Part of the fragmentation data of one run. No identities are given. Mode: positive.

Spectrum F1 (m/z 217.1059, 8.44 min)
147.053[123] | 153.163[44] | 159.086[72] | 163.150[126] | 217.106[999]

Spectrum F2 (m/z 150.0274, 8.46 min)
93.036[999] | 121.027[897] | 150.031[681]

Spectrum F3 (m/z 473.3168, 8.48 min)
109.068[84] | 173.136[71] | 249.064[407] | 250.079[92] | 305.132[320] | 307.136[74] | 361.192[999] | 417.251[377] | 471.334[135] | 473.316[558]

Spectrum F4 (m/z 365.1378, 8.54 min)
133.100[105] | 195.118[70] | 203.054[128] | 209.077[118] | 215.040[136] | 267.166[72] | 331.133[138] | 347.178[72] | 363.324[114] | 365.138[999]

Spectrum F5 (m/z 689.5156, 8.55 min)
87.049[68] | 115.077[73] | 229.219[49] | 241.114[48] | 272.277[48] | 435.321[51] | 650.659[53] | 686.512[66] | 687.506[386] | 689.509[999]

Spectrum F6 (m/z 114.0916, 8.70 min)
114.031[149] | 114.091[999]

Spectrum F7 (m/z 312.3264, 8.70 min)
127.074[140] | 155.176[225] | 156.108[184] | 159.114[155] | 237.111[161] | 270.278[196] | 294.215[172] | 296.248[210] | 310.308[152] | 312.330[999]

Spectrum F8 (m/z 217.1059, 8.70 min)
111.591[37] | 180.173[126] | 201.001[110] | 212.653[37] | 217.106[999]

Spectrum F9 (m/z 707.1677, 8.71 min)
100.077[186] | 115.079[250] | 175.131[225] | 203.131[359] | 233.168[188] | 337.098[188] | 372.101[317] | 373.099[225] | 579.985[229] | 707.167[999]

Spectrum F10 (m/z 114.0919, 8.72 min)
114.069[186] | 114.091[999]

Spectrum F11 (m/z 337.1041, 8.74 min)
95.085[43] | 114.093[54] | 211.147[65] | 267.262[49] | 291.196[44] | 303.247[52] | 320.329[44] | 321.321[106] | 335.177[106] | 337.107[999]

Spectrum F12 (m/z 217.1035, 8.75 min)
216.189[130] | 217.103[999] | 217.195[146]

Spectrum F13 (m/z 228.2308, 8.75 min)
148.088[133] | 228.234[999]

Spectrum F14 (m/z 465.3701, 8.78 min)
177.130[174] | 207.098[161] | 233.110[177] | 242.274[158] | 251.186[155] | 266.097[189] | 324.277[233] | 463.335[171] | 463.361[161] | 465.364[999]

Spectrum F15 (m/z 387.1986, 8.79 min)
109.076[474] | 223.055[305] | 256.237[339] | 269.137[542] | 291.236[466] | 341.173[423] | 363.818[313] | 385.254[999] | 385.293[305] | 385.355[398]

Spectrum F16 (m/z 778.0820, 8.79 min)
117.093[415] | 175.137[266] | 177.112[95] | 236.958[121] | 244.160[93] | 291.215[97] | 693.993[999] | 694.995[124] | 736.041[150] | 778.091[318]

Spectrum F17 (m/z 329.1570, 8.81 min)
157.077[136] | 171.013[156] | 251.002[143] | 262.053[28] | 284.821[64] | 311.232[118] | 327.254[225] | 327.382[105] | 329.158[999]

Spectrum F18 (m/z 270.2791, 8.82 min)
114.154[39] | 229.227[148] | 258.067[39] | 270.283[999]

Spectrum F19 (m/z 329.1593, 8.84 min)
140.107[275] | 151.108[202] | 197.149[58] | 283.153[150] | 309.292[176] | 311.299[183] | 327.247[298] | 329.156[999]

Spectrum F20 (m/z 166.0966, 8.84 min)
165.073[110] | 165.107[116] | 165.127[158] | 166.099[999]

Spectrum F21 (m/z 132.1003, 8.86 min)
86.099[209] | 121.970[999] | 132.103[726]

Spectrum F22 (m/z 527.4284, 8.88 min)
159.083[807] | 224.119[910] | 227.223[590] | 231.090[602] | 253.224[692] | 254.207[730] | 260.125[743] | 507.463[641] | 508.433[794] | 525.400[999]

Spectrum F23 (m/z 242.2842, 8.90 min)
129.051[92] | 242.285[999]

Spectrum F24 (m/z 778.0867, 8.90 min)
87.046[176] | 117.090[115] | 297.932[105] | 429.953[125] | 561.965[138] | 693.985[999] | 694.994[254] | 736.029[239] | 776.534[124] | 778.089[328]

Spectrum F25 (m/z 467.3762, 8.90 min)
177.129[107] | 183.176[130] | 213.110[132] | 239.204[152] | 268.025[99] | 282.832[107] | 291.162[107] | 450.441[134] | 465.210[140] | 467.373[999]

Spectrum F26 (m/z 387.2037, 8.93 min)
98.982[106] | 117.090[140] | 339.344[204] | 342.182[91] | 367.358[157] | 385.162[116] | 385.255[268] | 385.289[386] | 385.351[399] | 387.200[999]

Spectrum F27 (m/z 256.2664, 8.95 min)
160.145[43] | 212.125[98] | 214.223[98] | 219.217[153] | 256.266[999]

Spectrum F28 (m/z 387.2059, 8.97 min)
169.088[157] | 176.149[178] | 191.051[160] | 226.056[160] | 341.193[131] | 385.182[206] | 385.259[209] | 385.296[134] | 385.398[149] | 387.204[999]

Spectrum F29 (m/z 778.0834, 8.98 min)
101.075[78] | 243.947[95] | 261.173[58] | 311.002[60] | 561.982[115] | 579.973[63] | 693.989[999] | 694.981[129] | 726.470[62] | 736.042[134]

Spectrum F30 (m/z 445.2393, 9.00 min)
128.063[276] | 233.218[328] | 262.180[240] | 271.236[196] | 289.185[204] | 343.303[240] | 359.036[220] | 443.191[268] | 443.334[787] | 445.240[999]

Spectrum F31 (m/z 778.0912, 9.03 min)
203.128[117] | 225.928[119] | 227.202[180] | 283.265[218] | 315.948[135] | 449.954[153] | 693.995[999] | 694.994[239] | 736.035[368] | 778.085[456]

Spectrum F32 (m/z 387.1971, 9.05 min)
95.086[171] | 98.984[128] | 151.143[87] | 169.166[157] | 257.186[92] | 385.188[118] | 385.232[89] | 385.295[92] | 385.354[195] | 387.197[999]

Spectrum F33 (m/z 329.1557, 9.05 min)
98.986[999] | 114.052[528] | 140.066[775] | 253.216[483] | 260.830[528] | 270.270[359] | 327.141[505] | 327.168[483] | 327.245[876] | 327.337[595]

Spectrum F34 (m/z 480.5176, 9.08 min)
173.132[103] | 189.115[166] | 208.106[142] | 229.235[112] | 240.162[172] | 249.145[144] | 391.208[105] | 437.120[123] | 478.462[245] | 480.513[999]

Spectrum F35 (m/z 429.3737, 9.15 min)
141.166[122] | 153.087[133] | 164.158[138] | 165.096[251] | 166.091[102] | 205.119[116] | 393.372[138] | 427.308[319] | 427.353[109] | 429.379[999]

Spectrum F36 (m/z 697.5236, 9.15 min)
115.085[38] | 199.097[44] | 203.125[41] | 235.165[53] | 237.178[52] | 281.249[52] | 379.254[53] | 660.346[40] | 694.561[58] | 697.523[999]

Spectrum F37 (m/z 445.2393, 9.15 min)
147.060[225] | 147.113[182] | 167.054[240] | 171.112[211] | 248.239[189] | 289.175[265] | 297.225[171] | 315.195[222] | 443.339[338] | 445.240[999]

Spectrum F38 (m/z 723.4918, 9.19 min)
327.079[220] | 383.139[166] | 439.202[524] | 495.261[525] | 496.268[250] | 551.330[309] | 552.333[173] | 607.389[409] | 663.451[999] | 664.455[387]

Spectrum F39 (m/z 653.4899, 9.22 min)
117.085[43] | 173.166[72] | 203.124[93] | 233.172[43] | 249.134[29] | 260.876[29] | 280.278[36] | 397.212[29] | 486.341[37] | 653.493[999]

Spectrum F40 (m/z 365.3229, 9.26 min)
111.118[128] | 151.092[110] | 179.143[114] | 195.115[114] | 197.130[148] | 239.175[171] | 262.004[134] | 271.243[114] | 323.157[148] | 365.323[999]

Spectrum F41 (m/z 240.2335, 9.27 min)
240.170[106] | 240.233[999]

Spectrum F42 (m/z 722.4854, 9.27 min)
175.130[255] | 327.078[251] | 383.142[459] | 439.198[829] | 495.260[720] | 551.335[481] | 607.390[369] | 608.400[253] | 663.454[999] | 664.463[724]

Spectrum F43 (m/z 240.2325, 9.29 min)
105.070[999] | 111.077[999] | 203.178[784]

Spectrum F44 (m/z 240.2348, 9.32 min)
95.051[174] | 123.085[92] | 129.051[56] | 151.113[122] | 195.135[116] | 211.211[116] | 240.231[999]

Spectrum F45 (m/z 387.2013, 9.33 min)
100.051[128] | 213.120[112] | 217.121[171] | 255.145[69] | 288.113[120] | 341.191[138] | 369.195[140] | 385.254[192] | 385.344[299] | 387.198[999]

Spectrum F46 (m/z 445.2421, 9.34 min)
133.102[213] | 175.151[135] | 179.181[118] | 219.146[164] | 250.091[116] | 341.207[124] | 359.026[113] | 361.022[110] | 443.332[140] | 445.246[999]

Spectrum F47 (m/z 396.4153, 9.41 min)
125.082[108] | 174.135[115] | 221.115[115] | 226.224[125] | 243.109[106] | 299.154[136] | 349.284[108] | 364.168[97] | 394.328[97] | 396.418[999]

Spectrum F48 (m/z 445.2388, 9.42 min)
125.060[191] | 141.153[194] | 160.089[160] | 175.080[148] | 279.034[212] | 341.203[157] | 399.210[160] | 443.120[154] | 443.347[415] | 445.244[999]

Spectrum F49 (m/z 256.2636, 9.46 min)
97.064[295] | 138.096[160] | 169.117[146] | 192.181[138] | 221.181[129] | 237.187[112] | 256.266[999]

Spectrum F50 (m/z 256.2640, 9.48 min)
159.100[103] | 183.066[57] | 183.180[113] | 214.125[83] | 237.176[35] | 239.119[62] | 256.268[999]

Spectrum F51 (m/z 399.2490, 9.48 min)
127.075[232] | 190.135[316] | 211.117[223] | 211.141[320] | 233.161[245] | 357.309[367] | 379.957[207] | 381.316[190] | 397.417[261] | 399.244[999]

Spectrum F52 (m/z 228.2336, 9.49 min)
95.048[180] | 228.232[999]

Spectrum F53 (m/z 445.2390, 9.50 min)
127.149[138] | 169.084[178] | 181.123[178] | 197.231[215] | 341.194[145] | 361.018[292] | 386.240[157] | 424.438[138] | 443.367[175] | 445.240[999]

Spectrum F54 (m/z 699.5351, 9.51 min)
117.089[87] | 155.099[73] | 197.231[45] | 233.173[59] | 235.089[52] | 254.136[53] | 285.265[60] | 697.520[59] | 697.591[59] | 699.539[999]

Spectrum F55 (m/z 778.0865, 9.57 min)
115.080[68] | 157.121[68] | 281.245[116] | 297.931[73] | 429.946[98] | 561.976[152] | 693.990[999] | 694.993[188] | 736.032[150] | 778.091[213]

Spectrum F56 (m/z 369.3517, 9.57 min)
97.099[113] | 121.098[113] | 177.171[115] | 196.130[118] | 243.208[117] | 257.238[122] | 261.262[134] | 268.260[118] | 285.000[113] | 369.347[999]

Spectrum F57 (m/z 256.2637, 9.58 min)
141.174[999] | 145.826[217] | 171.105[770] | 199.949[217] | 201.092[818] | 238.112[325] | 239.130[337]

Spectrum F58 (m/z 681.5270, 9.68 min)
157.120[161] | 341.267[137] | 383.266[163] | 401.122[130] | 425.325[123] | 597.953[239] | 625.363[161] | 679.430[208] | 679.470[128] | 681.529[999]

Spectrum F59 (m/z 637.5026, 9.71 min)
101.099[45] | 181.125[41] | 215.185[50] | 240.141[41] | 242.067[40] | 302.277[50] | 423.343[38] | 506.357[40] | 635.474[48] | 637.502[999]

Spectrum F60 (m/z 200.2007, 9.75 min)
88.077[123] | 163.146[80] | 200.202[999]

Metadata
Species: Homo sapiens
MS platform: maXis
Preparation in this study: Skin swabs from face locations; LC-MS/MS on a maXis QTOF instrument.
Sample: time: day 14, 24 hours after use; material: facial skin swab; treatment: Colgate facial cleanser
Project: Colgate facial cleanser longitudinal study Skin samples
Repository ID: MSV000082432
